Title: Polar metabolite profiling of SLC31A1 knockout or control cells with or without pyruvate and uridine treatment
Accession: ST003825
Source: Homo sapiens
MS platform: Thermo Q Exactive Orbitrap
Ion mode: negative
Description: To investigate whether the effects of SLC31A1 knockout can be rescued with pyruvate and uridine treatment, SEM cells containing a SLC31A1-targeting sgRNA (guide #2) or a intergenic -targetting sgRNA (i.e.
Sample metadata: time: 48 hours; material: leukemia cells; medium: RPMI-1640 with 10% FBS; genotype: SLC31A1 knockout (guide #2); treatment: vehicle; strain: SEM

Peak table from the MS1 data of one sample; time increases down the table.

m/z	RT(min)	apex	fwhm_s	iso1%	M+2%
105.019	0.39	3.8e5	13	4	-
99.009	0.39	2.4e5	16	-	-
194.906	0.53	3.4e5	84	-	-
75.009	0.58	4.4e5	20	-	-
117.019	0.60	3.2e5	31	-	-
99.009	0.60	2.6e5	19	-	-
116.929	0.65	3.9e5	11	-	-
111.009	0.79	2.0e5	67	-	-
272.883	0.81	9.7e4	65	-	-
75.009	0.93	4.0e5	15	-	-
75.009	1.11	4.2e5	6	-	-
111.009	1.19	1.9e5	13	-	-
819.523	1.45	1.1e5	6	49	-
865.509	1.45	1.0e5	6	46	-
747.521	1.48	2.8e5	11	-	-
484.306	1.50	2.8e5	10	30	-
534.302	1.50	9.4e4	6	-	-
788.551	1.50	1.2e6	9	48	18
654.305	1.50	1.1e6	9	30	6
883.541	1.50	6.5e5	9	55	-
834.534	1.50	3.4e5	9	75	-
836.552	1.50	3.3e5	9	45	-
786.535	1.50	3.2e5	9	44	-
339.201	1.50	3.1e5	9	-	-
838.568	1.50	2.9e5	8	38	-
861.557	1.50	2.6e5	7	-	-
810.534	1.50	2.4e5	9	54	-
812.549	1.50	2.0e5	7	-	-
863.572	1.50	1.6e5	9	-	-
393.770	1.50	1.2e5	9	-	-
98.398	1.50	1.1e5	6	-	-
434.309	1.50	8.5e4	10	-	-
774.543	1.50	7.8e4	6	-	-
311.169	1.52	1.1e6	8	17	-
325.185	1.52	1.1e6	9	22	-
626.274	1.52	2.1e5	5	-	-
328.287	1.52	1.5e5	10	-	-
298.943	1.52	1.2e5	7	-	-
135.030	1.53	6.0e5	6	-	-
297.153	1.53	5.2e5	8	14	-
